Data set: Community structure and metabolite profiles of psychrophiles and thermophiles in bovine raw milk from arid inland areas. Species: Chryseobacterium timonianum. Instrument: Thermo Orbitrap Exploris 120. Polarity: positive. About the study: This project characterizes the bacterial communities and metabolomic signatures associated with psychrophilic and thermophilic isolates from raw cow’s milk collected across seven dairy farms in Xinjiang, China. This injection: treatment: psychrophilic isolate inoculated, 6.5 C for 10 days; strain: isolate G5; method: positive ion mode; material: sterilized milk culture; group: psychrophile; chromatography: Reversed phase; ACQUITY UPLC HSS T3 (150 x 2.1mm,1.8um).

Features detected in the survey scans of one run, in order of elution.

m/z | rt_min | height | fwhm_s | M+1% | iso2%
523.0019 | 4.41 | 3.8e4 | 2 | 74 | -
574.2869 | 4.42 | 4.1e4 | 2 | - | -
358.2596 | 4.42 | 4.5e4 | 3 | - | -
200.2014 | 4.44 | 4.4e4 | 3 | - | -
185.1151 | 4.45 | 1.8e5 | 5 | 9 | -
163.1332 | 4.45 | 8.2e4 | 5 | - | -
179.1183 | 4.45 | 7.0e4 | 2 | - | -
306.1375 | 4.46 | 5.7e4 | 2 | - | -
219.1384 | 4.46 | 1.4e5 | 5 | 18 | -
901.7115 | 4.46 | 5.0e4 | 4 | - | -
197.1177 | 4.46 | 3.7e4 | 48 | - | -
811.7420 | 4.47 | 5.1e4 | 4 | - | -
312.2387 | 4.47 | 4.2e4 | 3 | - | -
901.8240 | 4.47 | 4.9e4 | 5 | - | -
261.1337 | 4.48 | 1.7e5 | 2 | 10 | -
278.1604 | 4.48 | 5.9e4 | 2 | - | -
344.1323 | 4.48 | 6.7e4 | 2 | - | -
290.1240 | 4.48 | 3.8e4 | 2 | - | -
198.1493 | 4.49 | 1.0e5 | 3 | - | -
724.9671 | 4.50 | 7.0e4 | 28 | - | -
901.6000 | 4.50 | 4.0e4 | 6 | 102 | -
177.1277 | 4.52 | 1.2e5 | 2 | - | -
251.1261 | 4.52 | 3.9e4 | 5 | - | -
508.2187 | 4.52 | 1.8e5 | 2 | 26 | -
513.1742 | 4.52 | 5.2e4 | 3 | 32 | -
469.2946 | 4.53 | 6.6e4 | 2 | 25 | -
257.1366 | 4.53 | 4.2e4 | 6 | - | -
221.1753 | 4.53 | 6.1e4 | 4 | - | -
243.1572 | 4.54 | 1.6e5 | 4 | 10 | -
243.2071 | 4.54 | 4.7e4 | 2 | - | -
811.9429 | 4.54 | 3.5e4 | 3 | - | -
901.9349 | 4.55 | 5.7e4 | 7 | - | -
447.3325 | 4.55 | 1.2e5 | 3 | 55 | -
331.2099 | 4.55 | 1.2e5 | 5 | 19 | -
265.1891 | 4.55 | 4.0e4 | 2 | - | -
229.1415 | 4.55 | 3.8e4 | 5 | - | -
309.2278 | 4.56 | 1.2e5 | 4 | 21 | -
901.8240 | 4.58 | 5.9e4 | 2 | - | -
529.3496 | 4.58 | 4.9e4 | 4 | - | -
492.2239 | 4.59 | 5.2e4 | 3 | 40 | -
183.0784 | 4.60 | 3.3e5 | 3 | 8 | -
155.0471 | 4.60 | 5.9e4 | 3 | - | -
205.0605 | 4.60 | 4.8e4 | 2 | - | -
220.1312 | 4.61 | 6.0e4 | 2 | - | -
198.1493 | 4.61 | 4.0e4 | 3 | - | -
901.7123 | 4.62 | 7.2e4 | 3 | - | -
182.1543 | 4.62 | 6.9e4 | 4 | - | -
292.2026 | 4.64 | 6.7e4 | 2 | - | -
233.0789 | 4.65 | 1.1e5 | 2 | - | -
314.1847 | 4.65 | 3.7e4 | 3 | - | -
243.1572 | 4.66 | 3.6e5 | 2 | 11 | -
196.0608 | 4.66 | 2.8e5 | 3 | 11 | -
280.2276 | 4.66 | 7.7e4 | 2 | - | -
285.1680 | 4.66 | 6.2e4 | 4 | - | -
347.6284 | 4.66 | 4.2e4 | 8 | - | -
168.0295 | 4.66 | 3.9e4 | 3 | - | -
263.1864 | 4.66 | 5.5e4 | 3 | - | -
540.3647 | 4.67 | 5.4e4 | 18 | - | -
810.0422 | 4.67 | 4.4e4 | 29 | - | -
290.2696 | 4.67 | 7.2e4 | 3 | - | -
157.1338 | 4.67 | 4.3e4 | 3 | - | -
238.1208 | 4.68 | 6.5e4 | 3 | - | -
221.1153 | 4.69 | 4.5e4 | 3 | - | -
471.4527 | 4.69 | 7.1e4 | 2 | 27 | -
383.1456 | 4.69 | 6.8e4 | 2 | - | -
236.2301 | 4.70 | 7.2e4 | 2 | 34 | -
347.4278 | 4.70 | 5.0e4 | 11 | - | -
509.2908 | 4.70 | 1.0e5 | 2 | 31 | -
423.1383 | 4.70 | 8.0e4 | 2 | - | -
554.3561 | 4.70 | 3.9e4 | 3 | 56 | -
256.1912 | 4.70 | 3.9e4 | 4 | - | -
178.1230 | 4.71 | 2.6e5 | 2 | 16 | -
809.5408 | 4.71 | 4.4e4 | 22 | - | -
401.1576 | 4.71 | 4.2e4 | 3 | - | -
713.3516 | 4.71 | 2.1e5 | 3 | 43 | 11
373.1484 | 4.71 | 1.2e5 | 2 | 44 | -
433.2744 | 4.71 | 1.0e5 | 2 | 40 | -
325.1443 | 4.71 | 5.4e4 | 3 | 32 | -
393.6618 | 4.71 | 4.4e4 | 3 | 53 | -
397.1628 | 4.71 | 3.4e4 | 2 | - | -
230.1755 | 4.72 | 1.5e5 | 3 | 15 | -
252.1577 | 4.72 | 9.9e4 | 3 | - | -
104.1071 | 4.72 | 6.6e4 | 2 | - | -
346.6086 | 4.72 | 6.0e4 | 3 | 67 | -
135.0807 | 4.72 | 5.3e4 | 3 | - | -
598.3828 | 4.72 | 3.6e4 | 3 | - | -
385.6756 | 4.72 | 3.5e4 | 2 | - | -
212.1649 | 4.72 | 3.0e5 | 3 | 16 | -
264.1575 | 4.72 | 1.3e5 | 3 | 13 | -
242.1756 | 4.72 | 7.9e4 | 3 | - | -
295.1522 | 4.72 | 4.6e4 | 12 | - | -
260.2080 | 4.72 | 3.7e4 | 3 | - | -
358.1480 | 4.73 | 1.3e5 | 2 | - | -
187.0652 | 4.73 | 6.1e4 | 8 | - | -
381.1893 | 4.73 | 3.6e4 | 6 | - | -
519.4089 | 4.73 | 6.8e4 | 4 | 72 | -
265.2015 | 4.74 | 4.4e4 | 5 | - | -
340.2311 | 4.75 | 1.8e5 | 3 | 20 | -
295.1732 | 4.75 | 1.2e5 | 2 | - | -
347.2309 | 4.75 | 1.1e5 | 2 | 16 | -
325.2492 | 4.75 | 7.8e4 | 2 | 34 | -
102.0340 | 4.75 | 3.1e5 | 52 | - | -
230.2118 | 4.75 | 3.5e4 | 2 | - | -
279.2047 | 4.76 | 7.3e4 | 2 | - | -
257.2229 | 4.76 | 7.0e4 | 3 | - | -
287.1835 | 4.76 | 3.7e4 | 5 | - | -
493.1138 | 4.76 | 3.4e4 | 3 | - | -
438.3223 | 4.77 | 5.9e4 | 2 | - | -
262.2380 | 4.78 | 9.0e4 | 2 | - | -
286.2382 | 4.78 | 5.3e4 | 3 | - | -
112.0185 | 4.79 | 2.8e5 | 2 | - | -
262.2171 | 4.79 | 1.9e5 | 2 | 18 | -
334.2960 | 4.79 | 8.4e4 | 3 | 19 | -
294.2355 | 4.79 | 5.3e4 | 2 | 43 | -
198.1856 | 4.79 | 3.8e4 | 3 | - | -
222.1469 | 4.80 | 2.4e5 | 4 | 14 | -
251.7337 | 4.80 | 2.3e5 | 3 | 33 | -
216.1962 | 4.80 | 1.4e5 | 2 | - | -
238.1782 | 4.80 | 7.1e4 | 2 | - | -
376.2028 | 4.80 | 6.6e4 | 2 | - | -
200.1649 | 4.80 | 1.8e5 | 5 | 12 | -
306.2433 | 4.81 | 3.6e5 | 2 | 21 | -
219.1747 | 4.81 | 2.1e5 | 2 | 16 | -
264.2327 | 4.81 | 1.9e5 | 2 | 19 | -
211.0370 | 4.81 | 4.7e4 | 2 | - | -
471.4530 | 4.81 | 4.1e4 | 2 | - | -
112.0184 | 4.82 | 3.1e5 | 2 | - | -
323.1472 | 4.82 | 4.8e4 | 6 | - | -
189.0550 | 4.82 | 4.2e4 | 3 | - | -
313.1266 | 4.82 | 4.0e4 | 2 | - | -
244.2276 | 4.82 | 1.2e5 | 3 | - | -
605.3905 | 4.82 | 3.8e4 | 4 | 72 | -
561.3644 | 4.83 | 3.5e4 | 3 | - | -
542.5080 | 4.83 | 6.6e4 | 10 | - | -
304.2852 | 4.83 | 4.7e4 | 3 | - | -
542.3407 | 4.83 | 3.9e4 | 7 | - | -
583.3780 | 4.84 | 5.1e4 | 4 | 70 | -
221.1152 | 4.84 | 3.7e4 | 6 | - | -
627.4035 | 4.84 | 3.4e4 | 3 | 75 | -
671.4286 | 4.85 | 4.0e4 | 3 | 53 | -
385.1840 | 4.85 | 4.3e4 | 3 | - | -
389.2524 | 4.85 | 3.7e4 | 5 | - | -
303.0845 | 4.86 | 1.7e5 | 2 | 18 | -
360.2936 | 4.86 | 1.6e5 | 2 | 26 | -
281.1025 | 4.86 | 4.2e4 | 2 | - | -
213.1098 | 4.86 | 4.2e4 | 6 | - | -
292.2124 | 4.86 | 3.5e4 | 4 | - | -
139.1120 | 4.86 | 3.5e4 | 3 | - | -
329.1689 | 4.87 | 3.4e5 | 2 | 20 | -
247.1546 | 4.87 | 1.6e5 | 3 | 11 | -
125.0963 | 4.87 | 1.3e5 | 3 | - | -
113.0599 | 4.87 | 1.1e5 | 4 | - | -
274.2383 | 4.87 | 6.2e4 | 3 | - | -
609.2816 | 4.87 | 3.5e4 | 2 | - | -
112.0185 | 4.87 | 2.9e5 | 2 | - | -
334.2384 | 4.88 | 3.8e4 | 2 | - | -
178.0997 | 4.89 | 7.7e4 | 2 | - | -
234.1470 | 4.89 | 4.6e4 | 4 | - | -
315.1784 | 4.90 | 6.0e4 | 4 | - | -
228.2326 | 4.90 | 5.2e4 | 3 | - | -
159.1171 | 4.91 | 6.0e4 | 3 | - | -
112.0181 | 4.92 | 3.6e5 | 4 | - | -
270.2434 | 4.92 | 4.1e4 | 3 | - | -
397.1613 | 4.93 | 1.9e5 | 3 | 19 | -
237.1470 | 4.93 | 6.6e4 | 5 | - | -
437.1539 | 4.93 | 2.7e5 | 3 | 23 | -
380.2625 | 4.93 | 1.9e5 | 2 | 25 | -
377.8195 | 4.94 | 3.2e5 | 2 | 49 | -
252.2154 | 4.94 | 8.3e4 | 3 | 55 | -
186.1855 | 4.94 | 8.0e4 | 3 | 22 | -
527.3014 | 4.94 | 4.2e4 | 3 | - | -
302.1967 | 4.94 | 7.6e4 | 3 | - | -
245.1753 | 4.94 | 4.9e4 | 3 | - | -
288.2538 | 4.94 | 4.3e4 | 3 | - | -
198.1856 | 4.95 | 1.4e5 | 2 | - | -
180.1750 | 4.95 | 1.1e5 | 3 | - | -
208.1699 | 4.95 | 5.3e4 | 3 | - | -
181.1590 | 4.95 | 4.0e4 | 2 | - | -
345.1163 | 4.96 | 5.9e4 | 2 | - | -
397.1839 | 4.96 | 4.7e4 | 5 | - | -
546.3571 | 4.96 | 4.2e4 | 3 | - | -
543.0100 | 4.96 | 4.0e4 | 2 | - | -
304.2853 | 4.97 | 4.9e4 | 4 | - | -
311.1473 | 4.97 | 4.1e4 | 7 | - | -
179.0419 | 4.98 | 6.2e4 | 3 | - | -
295.2273 | 4.99 | 7.4e4 | 3 | - | -
542.8426 | 4.99 | 4.7e4 | 2 | - | -
339.1573 | 5.00 | 8.9e4 | 3 | 25 | -
353.1462 | 5.01 | 9.6e4 | 3 | 26 | -
109.1014 | 5.01 | 7.1e4 | 3 | - | -
255.1576 | 5.01 | 3.9e4 | 3 | - | -
299.1837 | 5.01 | 3.7e4 | 4 | - | -
423.1384 | 5.01 | 3.6e4 | 3 | - | -
329.2118 | 5.01 | 3.5e4 | 4 | - | -
144.1386 | 5.02 | 1.8e5 | 2 | 9 | -
207.1421 | 5.02 | 1.2e5 | 2 | - | -
129.0701 | 5.03 | 5.4e4 | 4 | - | -
266.2483 | 5.03 | 5.2e4 | 2 | - | -
361.3070 | 5.03 | 5.2e4 | 2 | - | -
294.1682 | 5.04 | 3.4e4 | 2 | - | -
